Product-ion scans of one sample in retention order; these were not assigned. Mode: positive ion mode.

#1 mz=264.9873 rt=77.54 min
>50%: 132.078; 133.123; 247.200
15-50%: 134.128
<15%: 123.111; 137.120; 146.993; 153.078; 177.150; 180.966; 189.117; 191.118; 205.126; 206.067; 207.124; 223.255; 229.292; 246.109

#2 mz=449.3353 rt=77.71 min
>50%: 290.247; 431.477
15-50%: 141.119; 142.136; 289.081; 291.243; 309.252; 391.404
<15%: 143.155; 149.061; 150.050; 307.312; 389.465; 407.216; 413.498; 432.483; 433.268; 440.865

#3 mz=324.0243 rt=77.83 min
>50%: 264.222; 265.138; 282.338; 305.336; 306.359; 307.235
15-50%: 179.104; 180.034; 210.181; 266.138; 277.297; 278.291; 289.273
<15%: 153.086; 203.084; 221.246; 263.231; 280.308

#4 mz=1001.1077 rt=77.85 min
>50%: 838.917; 983.240
15-50%: 839.872; 916.857; 941.878; 969.471; 984.082
<15%: 604.575; 645.545; 689.974; 704.051; 784.779; 889.047; 903.137; 913.029; 916.037; 938.890; 965.083

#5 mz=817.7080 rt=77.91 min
>50%: 183.984
15-50%: 185.026; 799.755
<15%: 185.962; 757.956; 800.734

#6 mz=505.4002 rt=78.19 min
>50%: 487.572
15-50%: 311.300; 445.284; 447.422; 463.174; 488.572; 497.185
<15%: 123.105; 252.104; 260.881; 295.108; 362.807; 403.792; 420.385; 442.355; 446.442; 469.369; 490.096

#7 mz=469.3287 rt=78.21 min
>50%: 451.391; 452.507
15-50%: 329.250; 409.322; 411.369; 430.396; 460.342
<15%: 104.970; 157.108; 184.046; 339.388; 381.341; 384.213; 402.179; 410.338; 423.287; 457.349; 461.060

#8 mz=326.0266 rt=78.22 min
>50%: 266.990
15-50%: 224.979; 266.006
<15%: 222.994; 223.978

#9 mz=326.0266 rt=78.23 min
>50%: 266.067; 267.047; 308.379
15-50%: 291.350; 307.728; 309.349
<15%: 166.094; 183.183; 253.181; 265.219; 268.190; 269.300; 270.264; 273.222; 281.141; 284.161; 298.188; 311.360

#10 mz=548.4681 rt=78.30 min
>50%: 475.477
15-50%: 306.258; 471.492; 490.327; 529.889; 530.587; 531.616; 539.709
<15%: 265.150; 378.392; 417.119; 418.292; 419.369; 488.304; 489.477; 491.410; 502.748; 513.502

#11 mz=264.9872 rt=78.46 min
>50%: 222.977; 223.978; 264.987
15-50%: 224.979
<15%: 132.138; 133.142; 181.024; 207.003; 221.993; 247.971

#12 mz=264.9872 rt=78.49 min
>50%: 132.051; 133.151; 247.289
15-50%: 205.139; 207.105
<15%: 149.126; 151.095; 165.099; 181.080; 195.159; 219.172; 220.055; 222.205; 223.228; 224.070; 236.142; 246.224; 248.203

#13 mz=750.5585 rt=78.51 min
>50%: 184.001; 364.291; 390.277; 626.720; 732.682
15-50%: 185.081; 387.429; 628.095; 687.988; 733.508
<15%: 192.018; 338.894; 361.404; 385.258; 578.744; 673.664; 690.841; 722.803

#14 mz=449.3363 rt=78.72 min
>50%: 141.055; 142.151; 290.279; 291.218; 431.418
15-50%: 86.102; 99.053; 307.355; 308.349; 309.301; 389.241; 391.245; 432.384
<15%: 143.109; 179.074; 390.130; 405.284; 413.393

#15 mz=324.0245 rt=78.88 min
>50%: 264.166; 306.233
15-50%: 265.141; 266.124; 305.327
<15%: 178.977; 180.053; 181.035; 237.233; 251.201; 261.254; 267.067; 277.301; 278.264; 282.262; 293.865; 296.319; 307.180

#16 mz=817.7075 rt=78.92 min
>50%: 184.020
15-50%: 185.045; 799.899
<15%: 186.067; 732.727; 757.619; 758.784; 800.966

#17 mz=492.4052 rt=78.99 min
>50%: 447.374; 474.408
15-50%: 432.318; 433.334; 434.378; 446.755; 456.378; 475.418; 476.336
<15%: 286.112; 325.323; 330.253; 406.319; 430.321; 435.163; 448.405; 450.223; 484.036

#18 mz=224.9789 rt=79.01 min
>50%: 178.980; 207.161
15-50%: 183.140; 197.110; 208.093
<15%: 123.107; 133.017; 136.979; 141.023; 152.126; 161.171; 163.091; 167.098; 168.144; 184.023; 187.025; 189.156; 193.092

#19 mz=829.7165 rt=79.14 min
>50%: 183.991
15-50%: 811.837
<15%: 184.834; 745.019; 756.389; 769.875; 770.749; 771.762; 793.922

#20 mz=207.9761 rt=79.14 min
>50%: 207.976
<15%: 96.960; 101.117; 115.111; 138.090; 148.113; 166.087; 166.160; 173.131; 180.107; 190.121; 190.159

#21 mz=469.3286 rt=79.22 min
>50%: 409.302; 430.699; 439.355; 451.520; 452.497
15-50%: 329.233; 410.502; 427.270; 433.491; 440.099; 460.456; 461.374
<15%: 269.280; 293.148; 330.352; 337.292; 356.951; 411.473

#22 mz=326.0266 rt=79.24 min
>50%: 266.068; 267.161; 308.230
15-50%: 267.998; 283.254; 307.308
<15%: 137.947; 155.085; 159.081; 171.186; 181.063; 183.080; 199.251; 253.227; 265.324; 269.144; 284.106; 309.298

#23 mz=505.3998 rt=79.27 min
>50%: 487.555
15-50%: 445.526; 447.247; 488.490; 497.294
<15%: 148.856; 207.158; 251.748; 420.186; 421.506; 431.445; 441.536; 446.542; 459.543; 463.673; 469.515; 478.684; 496.404

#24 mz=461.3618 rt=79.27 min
>50%: 149.023
<15%: 122.046; 136.877; 138.000; 179.026; 203.222; 222.976; 233.231; 246.761; 296.340; 307.714; 330.181; 350.903; 398.690; 399.042; 403.223

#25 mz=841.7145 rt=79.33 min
>50%: 184.014
15-50%: 756.644; 782.801; 823.953
<15%: 585.420; 587.820; 652.904; 657.104; 669.771; 697.387; 717.809; 781.676; 784.227; 794.812; 823.320; 824.787; 832.880

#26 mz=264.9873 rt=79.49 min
>50%: 222.977; 223.978; 264.987
15-50%: 224.979
<15%: 133.142; 181.024; 207.003; 221.993; 247.973

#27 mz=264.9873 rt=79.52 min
>50%: 133.132; 247.244
15-50%: 181.109; 207.149; 223.082
<15%: 95.100; 109.136; 123.075; 134.180; 136.866; 149.009; 151.183; 153.013; 165.185; 184.162; 205.169; 206.106; 221.173

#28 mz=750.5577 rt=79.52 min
>50%: 184.073
15-50%: 185.077
<15%: 90.101; 104.108; 114.041; 122.081; 124.999; 148.077; 186.078; 200.868; 227.994; 273.073; 305.818; 387.292; 540.508; 568.435; 576.138; 626.581

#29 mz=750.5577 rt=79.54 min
>50%: 183.999; 364.288; 390.302; 626.801; 732.862; 733.710
15-50%: 186.136; 361.407; 387.406; 525.509; 609.754; 690.683; 692.599; 714.924
<15%: 479.516; 484.456; 586.900; 706.392

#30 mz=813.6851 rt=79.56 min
>50%: 183.993
15-50%: 795.875
<15%: 630.817; 728.644; 753.779; 754.810; 755.817; 796.707

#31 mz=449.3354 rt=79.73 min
>50%: 141.066; 290.136; 291.135; 431.399
15-50%: 85.117; 142.104; 289.259; 308.228; 309.315; 389.319; 391.247; 407.339; 413.342; 432.401; 441.056
<15%: 99.066; 143.148; 288.216

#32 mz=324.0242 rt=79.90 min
>50%: 265.060; 305.284; 306.265
15-50%: 261.142; 264.135; 282.073
<15%: 95.020; 139.033; 180.003; 183.200; 185.209; 192.131; 210.222; 222.261; 224.175; 233.266; 240.208; 289.127

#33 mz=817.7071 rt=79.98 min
>50%: 184.022
15-50%: 185.052; 799.900
<15%: 186.054; 757.736; 758.848; 800.774

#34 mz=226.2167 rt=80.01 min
>50%: 166.085; 208.134
15-50%: 72.073; 100.125; 167.198; 168.172; 169.162; 181.132; 184.099; 185.038; 198.174; 198.979; 209.181
<15%: 136.105; 137.079; 138.145; 141.153; 170.109

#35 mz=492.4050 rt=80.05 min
>50%: 447.429; 474.471; 475.500
15-50%: 432.353; 434.275; 457.227; 483.345
<15%: 259.146; 283.144; 318.327; 374.359; 392.271; 412.396; 418.140; 446.474; 460.377; 478.456; 484.133

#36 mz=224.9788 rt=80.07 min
>50%: 179.012; 207.253
15-50%: 183.985
<15%: 107.005; 112.105; 123.148; 163.994; 165.141; 181.086; 182.062; 183.061; 189.133; 193.122; 197.164; 205.163; 209.236

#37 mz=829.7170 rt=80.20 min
>50%: 183.928
15-50%: 811.760
<15%: 185.010; 565.432; 573.667; 699.763; 723.814; 744.703; 769.434; 770.324; 771.755; 804.437; 812.951

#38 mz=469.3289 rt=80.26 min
>50%: 329.261; 409.265; 451.443; 452.499
15-50%: 410.339; 411.284; 439.326; 440.022
<15%: 213.147; 307.216; 349.406; 351.421; 365.336; 393.364; 423.437; 427.434; 434.309; 461.513

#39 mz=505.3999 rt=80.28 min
>50%: 487.593
15-50%: 445.373; 447.271; 488.513
<15%: 181.189; 195.221; 199.207; 209.159; 255.167; 283.137; 299.212; 391.287; 403.433; 431.293; 446.372; 462.476; 463.418; 470.421

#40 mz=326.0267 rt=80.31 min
>50%: 266.031; 267.100
15-50%: 307.377; 309.310
<15%: 149.063; 183.070; 237.297; 239.243; 240.300; 263.267; 264.042; 268.163; 279.227; 282.259; 283.263; 284.277; 289.351; 291.328

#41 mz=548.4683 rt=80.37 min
>50%: 475.508; 530.493; 531.520
15-50%: 305.249; 418.355; 489.424; 490.425; 540.162
<15%: 306.198; 363.289; 417.478; 419.413; 446.303; 463.379; 471.292; 473.760; 488.306; 503.295

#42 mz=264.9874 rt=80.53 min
>50%: 222.977; 223.978; 264.987
15-50%: 224.979
<15%: 132.139; 133.142; 181.024; 207.003; 221.993; 247.973

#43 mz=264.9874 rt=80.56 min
>50%: 132.018; 133.131; 247.187
15-50%: 134.118; 177.197; 181.028; 204.942; 223.151; 248.148
<15%: 123.088; 147.125; 167.166; 182.107; 191.089; 206.070; 207.051; 233.125; 246.293

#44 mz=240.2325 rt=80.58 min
>50%: 181.111; 222.186
15-50%: 86.120; 180.115; 181.984; 223.252
<15%: 102.042; 112.084; 123.039; 129.004; 133.137; 159.064; 179.110; 183.055; 195.139; 196.254; 198.176; 199.040

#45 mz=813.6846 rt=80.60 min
>50%: 183.983
15-50%: 795.807
<15%: 184.972; 630.748; 728.747; 753.695; 754.647; 755.759; 794.933; 796.759

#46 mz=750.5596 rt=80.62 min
>50%: 184.069; 364.366; 390.314; 609.563; 626.633; 732.737
15-50%: 185.222; 387.403; 507.540; 630.875; 691.795; 692.748; 733.797
<15%: 186.048; 361.381; 599.717; 665.928; 690.686

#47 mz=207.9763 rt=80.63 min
>50%: 207.976
<15%: 105.857; 112.040; 148.112; 166.087; 190.124; 190.160

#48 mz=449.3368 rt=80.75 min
>50%: 290.196; 431.492
15-50%: 85.117; 141.112; 142.125; 289.168; 291.235; 308.339; 389.220; 391.298
<15%: 86.123; 150.024; 309.270; 317.381; 377.214; 390.219; 413.220; 432.505

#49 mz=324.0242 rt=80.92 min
>50%: 264.987
15-50%: 222.977; 264.003

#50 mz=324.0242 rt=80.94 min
>50%: 264.073; 305.309; 306.267
15-50%: 178.045; 178.979; 180.046; 207.003; 260.989; 265.008; 266.067; 278.126; 279.075; 281.154; 288.279; 306.978
<15%: 204.120; 282.072; 296.299

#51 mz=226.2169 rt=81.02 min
>50%: 166.047; 208.085
15-50%: 153.045; 167.107; 185.135
<15%: 94.085; 100.035; 127.019; 135.949; 139.112; 140.858; 156.118; 164.087; 181.231; 186.008; 197.175; 198.105; 199.028

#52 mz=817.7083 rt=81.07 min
>50%: 183.982
15-50%: 185.072; 799.800
<15%: 186.052; 685.878; 758.646; 800.855

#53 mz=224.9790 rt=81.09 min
>50%: 179.041; 207.227
15-50%: 165.117; 183.184; 183.948; 197.200; 208.147
<15%: 109.029; 111.122; 124.033; 151.102; 168.157; 169.125; 180.094; 181.186; 189.212; 202.010; 206.086

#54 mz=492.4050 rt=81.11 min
>50%: 432.298; 434.446; 447.537; 475.456
15-50%: 270.256; 390.469; 405.346; 407.412; 431.208; 433.437; 446.787; 456.450; 457.438; 484.018
<15%: 164.013; 167.130; 311.358; 337.355

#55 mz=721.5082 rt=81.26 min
>50%: 184.072; 663.515; 703.884
15-50%: 185.227; 464.465; 547.933; 595.605; 603.042; 637.361; 645.689; 661.049; 661.844; 702.873; 704.928
<15%: 597.896; 636.337; 686.935; 689.477

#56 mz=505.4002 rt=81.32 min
>50%: 487.516
15-50%: 445.384; 447.492; 488.427; 496.380; 497.120
<15%: 151.177; 253.289; 333.269; 355.135; 377.373; 379.343; 391.336; 428.526; 451.549; 459.378; 460.474; 461.441

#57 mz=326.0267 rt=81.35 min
>50%: 266.080; 308.338
15-50%: 266.976; 268.073; 309.235
<15%: 132.129; 149.104; 181.955; 183.149; 203.084; 240.273; 241.270; 248.277; 263.215; 270.321; 279.129; 282.218; 289.230

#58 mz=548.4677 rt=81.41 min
>50%: 530.477; 531.503
15-50%: 305.045; 474.734; 488.334; 489.344; 490.419; 502.432; 513.482; 539.847
<15%: 306.234; 322.965; 432.376; 471.417; 492.689; 506.321; 518.845; 540.626

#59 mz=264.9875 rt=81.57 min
>50%: 222.977; 223.978; 264.987
15-50%: 224.979
<15%: 132.138; 181.024; 207.003; 221.993; 247.972

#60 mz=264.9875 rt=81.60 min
>50%: 132.096; 133.112; 247.216
<15%: 135.168; 147.191; 149.094; 151.173; 167.112; 172.207; 181.104; 204.162; 205.102; 206.148; 207.107; 219.217; 221.277; 223.152; 245.800

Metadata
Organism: Homo sapiens
MS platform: LTQ Orbitrap Velos
Method: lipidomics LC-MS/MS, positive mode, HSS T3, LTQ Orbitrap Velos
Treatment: icMERS-CoV infection
Material: primary lung fibroblasts
Time: 36 h
Study: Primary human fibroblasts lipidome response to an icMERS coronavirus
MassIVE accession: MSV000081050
